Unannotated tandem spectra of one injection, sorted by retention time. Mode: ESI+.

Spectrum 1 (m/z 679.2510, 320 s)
85.063	10
187.015	9
198.863	10
221.095	15
243.099	12
244.004	13
261.907	12
276.041	10
279.194	12
304.801	11
337.104	95
359.985	10
365.080	10
365.137	100
366.135	27
366.745	10
384.160	11
501.266	11
555.097	15
558.021	12
575.092	11
628.853	15

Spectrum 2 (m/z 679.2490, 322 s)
118.081	11
123.084	14
159.904	12
189.046	12
217.016	14
219.084	12
220.923	14
224.817	14
237.071	10
247.721	11
254.867	12
307.977	16
334.218	18
337.108	45
338.123	12
350.041	11
365.134	100
366.133	15
367.259	13
377.137	13
483.948	13
599.151	16

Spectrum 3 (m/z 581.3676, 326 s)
99.046	11
100.927	4
111.036	5
155.065	5
157.022	4
161.188	4
163.192	5
177.113	4
179.108	5
200.105	5
222.936	4
243.120	4
248.898	4
316.890	4
337.107	4
338.122	7
354.221	4
360.978	4
385.043	4
549.262	4
579.409	4
581.367	100

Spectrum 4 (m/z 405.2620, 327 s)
105.032	12
116.989	7
119.010	5
123.073	7
131.975	4
137.066	7
139.032	5
142.064	5
148.897	7
149.062	7
157.017	6
163.051	4
178.942	5
193.995	5
206.977	7
215.058	6
258.113	5
263.103	5
297.851	4
334.846	6
369.022	4
405.261	100

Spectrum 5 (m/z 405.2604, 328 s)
83.977	20
105.036	18
109.027	14
115.038	16
149.067	26
169.108	15
179.001	15
189.011	14
234.046	13
234.109	16
234.944	18
249.035	23
251.975	18
279.136	23
281.046	16
314.922	15
321.188	17
337.100	14
341.032	14
346.171	13
403.023	17
405.261	100

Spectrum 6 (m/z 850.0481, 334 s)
154.076	4
161.002	4
164.957	4
165.948	8
175.991	4
183.102	4
209.952	4
215.967	6
224.825	4
226.918	7
248.921	11
320.917	6
339.946	5
431.952	5
563.964	5
640.848	4
646.009	5
652.391	4
675.984	9
808.004	100
809.002	16
811.001	5

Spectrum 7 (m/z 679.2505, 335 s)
105.031	14
153.962	14
179.039	16
197.012	14
214.952	20
228.944	14
233.078	14
240.911	12
268.891	12
270.999	15
273.146	14
289.174	16
337.108	100
340.115	19
365.137	90
384.918	15
391.083	13
446.459	16
467.038	14
487.262	17
597.933	14
607.116	14

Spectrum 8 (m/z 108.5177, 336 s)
77.999	9
87.004	100
96.009	42
99.945	8
100.055	5
106.077	4

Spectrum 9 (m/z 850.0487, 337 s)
126.054	4
147.960	4
150.070	4
167.945	5
204.960	4
226.912	7
232.922	4
245.937	16
299.947	5
337.102	7
400.922	4
523.951	6
563.967	6
635.963	8
655.971	9
675.975	14
676.987	5
695.977	4
750.866	5
808.001	100
809.002	19
850.046	7

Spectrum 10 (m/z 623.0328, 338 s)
167.943	55
183.954	39
210.927	38
225.931	42
227.925	46
229.917	50
243.940	42
245.940	51
246.921	39
247.934	37
268.935	49
269.937	92
289.941	44
290.932	40
309.953	59
331.948	54
393.973	42
413.973	51
477.984	46
540.007	68
558.019	61
623.040	100

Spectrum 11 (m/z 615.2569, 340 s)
135.115	9
170.977	11
172.905	9
174.940	11
185.949	9
227.925	16
229.928	9
261.101	9
288.955	9
337.060	10
337.108	100
338.111	31
338.986	8
343.127	8
373.228	9
374.091	8
374.118	8
445.038	8
449.032	9
549.158	15
552.009	10
572.049	8

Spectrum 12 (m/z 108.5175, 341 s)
77.999	57
82.995	11
86.004	32
87.006	70
96.007	100
105.042	25

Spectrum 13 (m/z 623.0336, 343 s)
95.919	34
130.887	34
162.972	44
180.985	38
186.967	51
210.927	43
212.919	78
225.929	64
227.925	53
228.909	65
241.946	49
245.936	100
247.931	90
289.940	63
291.935	58
329.947	39
337.118	47
393.966	42
455.983	43
540.011	35
558.015	40
623.039	95

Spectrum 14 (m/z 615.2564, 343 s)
107.083	13
125.029	14
131.963	11
139.004	11
184.026	14
190.889	15
215.022	17
227.992	13
235.061	15
245.927	14
247.926	13
283.007	17
337.105	100
338.105	23
339.077	13
339.110	22
365.155	16
387.055	12
413.078	17
449.138	16
505.004	12
529.226	13

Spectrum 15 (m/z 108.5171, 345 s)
76.006	13
77.000	12
78.001	14
82.996	11
87.003	100
96.009	70
96.964	6
97.003	12
99.949	10
101.047	4
105.014	8

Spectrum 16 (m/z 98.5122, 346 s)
78.000	14
85.023	38
86.004	24
87.004	100
88.005	15
88.943	10
94.031	29
96.009	90
97.009	24

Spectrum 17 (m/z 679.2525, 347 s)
137.099	13
144.091	10
157.193	7
186.965	12
197.014	7
225.927	8
243.102	6
251.037	6
267.950	8
294.819	6
337.109	56
338.101	8
365.134	100
366.146	21
380.243	9
411.063	8
431.842	10
432.182	7
444.977	9
566.810	7
626.769	8
635.016	9

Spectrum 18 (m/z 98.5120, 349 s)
78.001	14
79.000	18
86.009	12
87.003	100
88.004	31
96.008	38
97.010	24

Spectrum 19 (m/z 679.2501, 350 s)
120.113	13
151.004	16
223.065	16
264.942	14
277.043	12
301.881	12
336.694	16
337.103	100
338.108	20
340.110	12
353.313	12
359.052	18
365.137	54
366.140	44
367.145	10
369.205	11
453.158	12
495.165	11
503.034	12
518.855	17
549.288	10
574.214	16

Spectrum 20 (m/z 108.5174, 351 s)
77.998	23
87.004	100
89.002	7
90.901	5
96.008	13
98.016	6
100.942	5
105.042	4
107.011	5

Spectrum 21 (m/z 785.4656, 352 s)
114.953	7
175.036	8
182.017	8
202.975	7
208.035	7
236.957	8
238.917	7
249.042	7
291.114	8
325.119	8
343.073	8
381.184	8
419.060	8
467.997	7
491.287	8
561.178	7
682.503	8
685.207	8
781.500	8
782.541	11
783.216	7
785.465	100

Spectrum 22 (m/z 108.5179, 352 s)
77.996	6
86.007	7
87.005	100
87.104	8
95.010	17
96.010	78
105.003	6
105.038	10
106.017	7

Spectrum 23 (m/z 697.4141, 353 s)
80.947	4
89.061	4
90.064	5
126.029	5
137.056	7
137.093	4
149.028	5
155.027	4
174.098	4
195.855	4
283.095	4
287.106	5
289.102	5
315.172	4
462.340	6
467.373	4
497.045	4
507.621	4
625.063	5
693.448	4
694.494	6
697.410	100

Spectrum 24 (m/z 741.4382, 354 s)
91.057	7
125.987	5
181.041	6
184.074	7
205.103	6
208.891	6
337.010	6
337.109	8
350.862	5
379.951	6
397.011	6
409.186	5
428.169	7
452.989	8
574.073	5
635.995	5
694.539	5
697.009	5
737.481	9
739.367	5
739.521	6
741.442	100

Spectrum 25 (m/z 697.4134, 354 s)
90.064	7
160.988	7
227.086	8
232.962	8
254.150	7
272.128	9
277.842	9
315.148	10
320.245	7
327.203	7
340.011	9
356.005	8
389.059	8
418.405	8
419.185	7
464.853	8
543.998	7
653.439	10
654.612	7
678.435	8
694.435	7
697.410	100

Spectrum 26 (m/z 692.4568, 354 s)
87.043	19
117.056	17
122.074	15
131.075	16
136.916	16
158.928	21
175.090	19
210.921	15
215.909	15
221.146	14
233.195	24
240.881	14
273.016	14
277.104	17
328.010	18
375.185	17
536.320	15
567.011	16
569.046	17
594.143	16
669.532	15
692.461	100

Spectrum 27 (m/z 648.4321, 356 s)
91.054	6
119.048	7
124.993	6
131.076	8
133.085	9
133.098	10
136.083	9
149.096	14
171.992	7
184.103	7
205.106	16
211.138	7
233.195	11
254.072	7
267.995	6
269.011	8
289.158	6
337.106	100
338.107	7
376.032	7
379.928	6
648.434	26

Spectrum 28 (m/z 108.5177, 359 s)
77.998	13
82.979	7
87.003	100
88.021	10
90.903	15
96.009	66
96.035	9
96.997	11
98.014	11
99.949	7
105.029	10

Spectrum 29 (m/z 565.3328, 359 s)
121.101	5
151.069	5
184.069	5
199.207	4
237.123	5
255.042	6
291.926	6
309.180	6
331.139	5
336.028	4
337.035	5
337.107	20
337.191	4
341.094	7
402.939	4
453.213	4
454.928	5
493.226	4
519.340	7
562.109	5
563.390	5
565.334	100

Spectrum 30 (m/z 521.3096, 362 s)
125.056	7
139.010	9
141.021	5
156.099	6
166.870	6
171.033	6
183.063	11
213.081	5
221.080	7
253.034	5
267.049	5
300.881	5
309.782	6
345.139	6
361.052	6
370.016	6
401.250	8
451.488	10
467.945	5
475.984	6
498.515	7
521.309	100

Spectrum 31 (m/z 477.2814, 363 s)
111.048	77
170.974	60
179.003	65
179.146	62
211.069	81
214.113	100
216.990	67
232.931	71
265.151	62
289.991	77
297.021	71
313.211	86
317.100	69
332.849	62
336.120	73
339.119	79
343.111	83
356.067	63
405.958	62
410.943	77
435.080	62
438.717	65

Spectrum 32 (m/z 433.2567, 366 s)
105.033	10
116.990	12
132.062	10
140.934	12
151.909	13
176.983	11
177.103	9
178.998	7
191.112	10
198.985	8
271.150	9
285.103	7
325.857	11
329.006	9
340.221	9
362.937	8
367.259	10
397.184	8
417.281	15
430.394	7
431.237	8
433.260	100

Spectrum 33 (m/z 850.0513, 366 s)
124.006	4
178.145	4
186.090	4
216.949	5
228.903	7
244.925	6
245.934	9
250.911	7
297.933	6
299.928	9
303.917	4
319.929	4
451.961	9
563.993	5
675.980	17
693.983	6
807.911	9
807.998	100
808.802	4
809.003	24
810.008	12
850.053	10

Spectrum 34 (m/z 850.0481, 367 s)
164.959	4
212.916	3
227.930	4
228.910	5
238.960	4
245.937	4
246.922	9
247.929	4
317.939	3
563.978	3
583.964	4
655.972	5
675.976	8
807.999	100
808.997	21
810.007	3
847.502	3
850.059	13

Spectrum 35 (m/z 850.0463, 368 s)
155.981	4
175.989	4
225.932	4
227.924	4
243.938	4
245.933	5
299.934	3
359.943	5
543.959	6
655.975	4
675.994	5
808.003	100
809.005	16
850.055	12

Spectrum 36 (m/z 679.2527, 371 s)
105.069	6
133.087	8
147.118	10
199.837	8
223.275	6
252.128	10
309.082	9
337.108	35
353.138	7
363.303	7
365.136	100
366.138	12
407.019	10
416.957	9
421.915	7
427.103	10
490.808	6
537.996	7
559.875	11
594.001	7
597.944	6
598.941	6

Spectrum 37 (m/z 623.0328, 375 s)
125.990	20
185.952	25
204.977	23
210.925	21
227.930	29
238.979	20
243.940	41
245.937	62
248.915	22
268.924	20
269.941	23
285.949	32
290.930	23
292.917	19
292.935	25
331.958	27
351.961	46
415.977	36
433.980	25
477.995	31
559.020	25
623.028	100

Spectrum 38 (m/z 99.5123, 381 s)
77.999	13
83.997	19
87.005	17
88.006	8
88.023	9
93.067	5
96.010	17
97.009	100
97.062	6
98.008	21

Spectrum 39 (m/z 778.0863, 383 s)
154.996	13
162.994	14
165.940	15
173.009	12
177.111	12
243.941	13
245.937	30
279.084	14
285.013	13
315.949	19
337.003	13
351.906	11
373.056	16
409.966	14
449.972	24
465.718	13
559.736	16
561.975	13
661.468	16
693.991	100
694.984	26
737.034	12

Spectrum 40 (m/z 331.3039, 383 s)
77.009	11
91.057	15
95.012	8
97.015	14
98.974	10
105.033	18
131.088	10
141.089	9
149.061	100
150.062	13
153.007	10
155.002	12
158.090	10
168.977	6
198.867	9
211.009	11
221.933	10
246.989	13
249.088	6
265.836	8
290.886	14
295.017	7

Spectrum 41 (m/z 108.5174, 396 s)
77.998	32
81.938	23
81.998	32
82.995	62
86.942	23
87.006	76
90.903	20
90.948	24
96.008	100
98.011	81
99.946	17
105.012	15
105.041	44

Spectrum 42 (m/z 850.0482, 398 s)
85.030	4
155.000	4
210.919	6
212.913	6
224.021	5
227.925	5
228.904	4
245.938	5
247.931	9
276.965	4
337.103	5
429.937	7
431.948	5
451.949	7
543.958	5
563.977	5
675.974	18
676.987	5
808.004	100
809.008	10
813.955	5
850.055	17

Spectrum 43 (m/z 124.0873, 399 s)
102.971	19
115.967	8
124.085	100

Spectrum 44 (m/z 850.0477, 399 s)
149.948	6
151.018	4
175.986	4
212.920	4
227.928	8
228.910	7
245.934	10
299.926	8
328.977	3
337.099	4
347.041	3
353.268	4
452.949	4
475.325	3
523.963	3
675.986	14
695.992	4
733.718	4
808.003	100
809.001	20
809.972	4
850.048	8

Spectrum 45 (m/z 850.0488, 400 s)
138.070	5
185.947	6
226.925	4
227.926	7
228.911	5
236.959	11
245.937	13
246.920	6
255.094	4
297.931	6
325.940	4
340.926	7
357.937	5
416.935	4
431.950	10
563.972	5
655.973	6
675.975	18
808.001	100
808.972	6
809.012	17
850.039	9

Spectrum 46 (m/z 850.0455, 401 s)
165.941	5
167.940	9
175.993	9
212.920	6
227.927	7
243.939	7
245.932	10
246.916	6
247.935	6
248.911	6
256.964	5
303.993	4
328.952	5
346.974	5
545.966	5
553.999	6
563.957	6
675.986	8
807.773	5
808.009	100
809.024	15
809.990	7

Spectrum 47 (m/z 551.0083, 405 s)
95.010	33
115.963	100
117.960	27
127.954	22
133.974	33
173.999	19
233.083	19
255.956	21
352.988	19
356.075	20
358.911	22
417.370	25
425.989	21
441.471	24
471.981	36
481.998	44
483.484	20
497.984	25
507.484	29
527.989	73
536.999	42
539.502	21

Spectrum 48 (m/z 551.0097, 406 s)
94.945	22
95.008	48
114.961	25
115.963	92
115.993	23
117.961	77
229.921	30
247.931	32
265.105	28
337.103	28
442.479	23
453.972	24
471.982	81
472.500	40
472.987	48
497.464	22
504.660	22
527.997	100
528.494	49
528.984	49
536.994	51
538.000	23

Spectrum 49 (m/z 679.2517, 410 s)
85.063	8
119.953	8
166.984	9
179.912	8
182.986	9
197.010	11
203.928	7
206.114	8
207.006	9
220.096	10
230.031	8
299.056	9
337.048	11
337.104	46
364.774	8
365.138	100
366.144	31
429.196	8
466.860	9
559.148	9
652.832	8
667.156	9

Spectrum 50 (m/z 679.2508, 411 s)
97.076	8
111.119	6
151.073	7
188.146	6
224.099	7
233.005	6
243.037	8
288.217	6
308.929	8
337.102	50
365.073	7
365.137	100
366.140	21
389.809	12
391.248	7
403.043	6
409.103	7
433.135	9
460.860	6
467.033	7
479.061	6
677.451	8

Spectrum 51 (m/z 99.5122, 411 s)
78.998	41
84.994	11
87.005	16
88.004	81
88.021	16
89.002	22
94.026	13
97.010	100
98.007	10

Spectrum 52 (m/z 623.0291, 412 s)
121.013	38
162.965	39
167.937	37
182.972	33
187.972	45
190.981	35
205.920	34
228.909	52
232.994	32
243.939	37
267.941	64
274.930	36
289.948	64
292.926	39
309.958	43
331.954	100
351.957	83
393.972	36
415.964	51
539.993	49
540.031	35
558.019	58

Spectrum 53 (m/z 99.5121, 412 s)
79.000	15
83.998	11
87.003	10
88.005	31
93.999	4
96.011	8
97.009	100
98.008	15

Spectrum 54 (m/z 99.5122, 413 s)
76.933	6
78.998	17
83.996	6
87.005	11
87.926	5
88.005	55
89.000	3
93.999	4
96.009	14
97.009	100
98.010	14

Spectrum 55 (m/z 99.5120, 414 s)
77.998	9
79.000	28
80.973	7
87.007	15
88.005	91
89.003	21
92.947	7
97.009	100
98.009	39

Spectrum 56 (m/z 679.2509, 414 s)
123.984	7
201.773	9
214.052	6
252.018	8
267.922	9
277.827	10
280.194	9
299.909	8
337.107	29
338.112	21
339.115	11
341.164	10
365.139	100
366.135	30
395.027	6
498.189	7
548.818	7
560.711	11
635.353	7
637.050	8
675.517	6
677.460	7

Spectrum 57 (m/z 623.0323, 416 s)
135.003	23
156.830	18
164.959	18
212.912	24
228.918	19
229.923	32
245.937	52
246.924	28
247.934	36
248.911	22
265.946	31
270.922	18
274.934	28
309.946	26
311.946	28
331.953	19
337.107	19
373.970	19
393.974	62
475.983	22
540.012	32
623.027	100

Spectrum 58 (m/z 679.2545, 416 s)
115.961	15
133.086	15
151.070	11
207.104	15
227.925	12
237.078	12
285.945	12
337.103	69
337.909	13
349.129	13
351.124	13
358.847	12
365.140	100
366.140	24
368.728	13
374.866	13
389.754	13
394.861	12
406.694	12
594.017	13
599.962	12
656.142	13

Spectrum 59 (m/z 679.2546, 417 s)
109.100	7
115.960	8
142.945	9
150.026	10
160.012	8
164.990	11
227.116	16
243.096	12
256.132	9
313.142	11
316.800	10
320.091	16
322.740	9
337.107	29
338.102	8
338.198	8
365.135	100
399.793	9
428.024	11
449.184	9
510.170	8
568.949	10

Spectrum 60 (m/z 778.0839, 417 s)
139.005	12
168.038	15
184.071	16
215.972	12
228.905	16
235.974	13
243.941	20
248.968	16
277.929	12
317.944	11
324.988	15
365.141	18
368.819	12
389.202	14
414.743	14
427.220	14
486.970	13
561.956	13
583.120	13
594.849	12
693.990	100
736.025	22

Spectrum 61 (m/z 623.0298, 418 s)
184.969	27
204.960	41
208.921	35
227.933	53
229.919	30
246.922	57
247.937	34
248.917	27
267.949	47
269.933	42
274.928	32
288.931	31
289.952	49
351.960	70
411.975	40
412.030	36
456.004	38
475.993	47
477.991	43
540.011	56
558.016	66
623.031	100

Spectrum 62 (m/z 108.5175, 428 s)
78.004	34
78.915	9
79.000	29
87.004	59
88.005	43
96.009	100
97.011	48
99.035	29
100.011	17
105.018	22
106.012	30

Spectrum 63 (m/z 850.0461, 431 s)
149.947	4
175.988	4
243.942	3
537.963	4
563.968	8
635.986	3
675.979	3
808.002	100
809.004	18
850.043	12

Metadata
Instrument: maXis
Run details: run type: blank
Dataset: CMI - UVA Fecal Metabolomics 10.11.2018
Accession: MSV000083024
